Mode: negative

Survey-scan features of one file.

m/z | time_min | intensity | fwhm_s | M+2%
401.079 | 18.63 | 1.2e5 | 13 | -
269.040 | 18.63 | 5.2e4 | 6 | -
754.758 | 18.63 | 2.3e5 | 4 | -
146.987 | 18.63 | 1.3e5 | 10 | -
231.943 | 18.63 | 1.2e5 | 6 | -
580.815 | 18.65 | 2.2e5 | 22 | -
661.452 | 18.65 | 1.1e5 | 25 | -
347.865 | 18.65 | 8.6e4 | 13 | -
860.388 | 18.66 | 1.6e5 | 13 | -
803.408 | 18.66 | 1.6e5 | 9 | -
400.660 | 18.66 | 1.2e5 | 7 | -
98.025 | 18.66 | 7.5e4 | 6 | -
684.113 | 18.66 | 7.3e4 | 7 | -
434.856 | 18.66 | 5.4e4 | 6 | -
375.900 | 18.66 | 4.9e4 | 9 | -
228.897 | 18.66 | 4.6e4 | 3 | -
687.284 | 18.66 | 4.6e4 | 10 | -
509.842 | 18.66 | 4.5e4 | 7 | -
951.194 | 18.68 | 1.5e5 | 7 | -
70.313 | 18.68 | 1.1e5 | 6 | -
294.877 | 18.68 | 6.8e4 | 6 | -
400.826 | 18.68 | 6.2e4 | 9 | -
205.974 | 18.68 | 6.2e4 | 7 | -
564.793 | 18.68 | 4.9e4 | 4 | -
555.828 | 18.68 | 4.3e4 | 6 | -
228.842 | 18.70 | 2.2e5 | 15 | -
403.879 | 18.70 | 2.0e5 | 3 | -
294.773 | 18.70 | 1.2e5 | 12 | -
707.775 | 18.70 | 1.2e5 | 6 | -
225.969 | 18.70 | 8.9e4 | 4 | -
387.879 | 18.70 | 8.4e4 | 8 | -
481.858 | 18.70 | 5.3e4 | 9 | -
81.046 | 18.70 | 5.1e4 | 6 | -
256.237 | 18.70 | 4.9e4 | 9 | -
667.286 | 18.70 | 4.7e4 | 7 | -
336.891 | 18.70 | 4.7e4 | 9 | -
417.861 | 18.70 | 4.5e4 | 4 | -
420.865 | 18.70 | 4.5e4 | 3 | -
228.923 | 18.73 | 4.4e5 | 12 | -
229.025 | 18.73 | 1.7e5 | 9 | -
189.009 | 18.73 | 1.1e5 | 15 | -
295.041 | 18.73 | 9.2e4 | 9 | -
335.062 | 18.73 | 8.8e4 | 12 | -
73.978 | 18.73 | 7.9e4 | 7 | -
82.087 | 18.73 | 6.5e4 | 6 | -
315.903 | 18.73 | 6.3e4 | 6 | -
294.927 | 18.73 | 6.2e4 | 12 | -
103.028 | 18.73 | 5.6e4 | 6 | -
440.836 | 18.75 | 4.2e4 | 9 | -
163.016 | 18.75 | 1.9e5 | 7 | -
122.972 | 18.75 | 1.9e5 | 9 | -
188.950 | 18.75 | 1.8e5 | 6 | -
123.004 | 18.75 | 1.3e5 | 10 | -
706.786 | 18.75 | 1.1e5 | 6 | -
355.902 | 18.75 | 9.7e4 | 6 | -
139.002 | 18.75 | 9.2e4 | 7 | -
182.924 | 18.75 | 6.6e4 | 10 | -
167.015 | 18.75 | 5.0e4 | 10 | -
228.839 | 18.78 | 1.5e5 | 6 | -
860.388 | 18.78 | 1.2e5 | 9 | -
369.387 | 18.78 | 6.4e4 | 4 | -
84.991 | 18.78 | 6.0e4 | 13 | -
227.924 | 18.78 | 5.7e4 | 3 | -
246.930 | 18.78 | 5.1e4 | 4 | -
268.910 | 18.78 | 4.5e4 | 4 | -
122.963 | 18.80 | 1.9e5 | 6 | -
162.950 | 18.80 | 7.2e4 | 7 | -
121.041 | 18.80 | 5.3e4 | 7 | -
334.924 | 18.80 | 4.4e4 | 5 | -
634.301 | 18.80 | 4.2e4 | 6 | -
162.906 | 18.83 | 1.5e5 | 12 | -
232.925 | 18.83 | 8.2e4 | 3 | -
100.959 | 18.83 | 5.4e4 | 12 | -
200.958 | 18.85 | 7.3e4 | 19 | -
123.902 | 18.85 | 6.2e4 | 19 | -
138.911 | 18.85 | 5.9e4 | 15 | -
830.054 | 18.88 | 9.0e4 | 6 | -
673.772 | 18.90 | 1.7e5 | 7 | -
228.944 | 18.90 | 1.4e5 | 4 | -
852.717 | 18.90 | 1.1e5 | 7 | -
794.734 | 18.90 | 9.6e4 | 7 | -
122.962 | 18.90 | 4.9e4 | 6 | -
726.752 | 18.93 | 1.8e5 | 10 | -
746.749 | 18.93 | 1.5e5 | 9 | -
832.716 | 18.93 | 1.3e5 | 7 | -
640.783 | 18.93 | 1.3e5 | 8 | -
620.787 | 18.93 | 1.3e5 | 8 | -
779.736 | 18.93 | 1.1e5 | 9 | -
567.804 | 18.93 | 9.8e4 | 8 | -
114.934 | 18.93 | 9.4e4 | 20 | -
587.799 | 18.93 | 7.6e4 | 8 | -
668.766 | 18.93 | 7.6e4 | 9 | -
808.065 | 18.93 | 7.5e4 | 6 | -
122.973 | 18.93 | 7.4e4 | 7 | -
885.701 | 18.93 | 6.6e4 | 6 | -
938.681 | 18.93 | 5.6e4 | 7 | -
127.999 | 18.93 | 5.0e4 | 14 | -
356.375 | 18.93 | 4.5e4 | 6 | -
693.767 | 18.95 | 1.5e5 | 7 | -
408.856 | 18.95 | 4.0e5 | 9 | -
